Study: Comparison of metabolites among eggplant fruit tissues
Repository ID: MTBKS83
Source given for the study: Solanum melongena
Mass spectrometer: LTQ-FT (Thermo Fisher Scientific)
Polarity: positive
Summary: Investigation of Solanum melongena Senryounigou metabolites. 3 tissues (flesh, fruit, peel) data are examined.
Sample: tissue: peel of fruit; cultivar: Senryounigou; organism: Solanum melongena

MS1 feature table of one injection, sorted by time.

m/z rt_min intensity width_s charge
954.494 43.62 2.2e3 60 -
376.019 43.62 1.9e3 51 -
376.032 43.62 1.9e3 150 -
559.343 43.62 1.2e3 89 -
188.017 43.62 8.9e2 102 -
380.027 43.62 8.8e2 108 -
775.560 43.66 2.7e3 70 -
780.554 43.66 1.6e3 63 -
775.477 43.66 1.5e3 27 -
1118.854 43.66 1.4e3 24 -
959.571 43.66 1.1e3 55 -
1101.832 43.66 1.1e3 25 -
478.295 43.70 3.8e3 15 -
1118.812 43.70 3.5e3 75 -
777.543 43.70 3.0e3 60 -
954.557 43.70 2.9e3 65 1
954.637 43.70 2.7e3 35 1
1119.777 43.70 2.1e3 55 1
1132.789 43.70 1.8e3 71 1
937.533 43.70 1.6e3 73 -
738.530 43.70 1.2e3 42 -
937.626 43.70 1.2e3 42 -
736.456 43.70 1.2e3 67 1
614.449 43.70 1.1e3 50 -
551.341 43.70 1.0e3 32 -
478.278 43.70 9.7e2 25 -
654.541 43.70 9.1e2 34 -
1118.869 43.70 8.3e2 20 -
188.018 43.70 7.8e2 17 -
685.450 43.70 7.5e2 39 -
306.739 43.74 1.7e3 55 -
1121.731 43.74 1.7e3 108 -
954.672 43.74 1.6e3 37 -
776.499 43.74 1.4e3 73 -
955.498 43.74 1.3e3 67 -
559.353 43.74 1.2e3 70 -
740.511 43.74 8.3e2 15 -
724.458 43.74 7.4e2 54 -
954.527 43.78 2.0e3 67 -
655.513 43.78 2.0e3 40 -
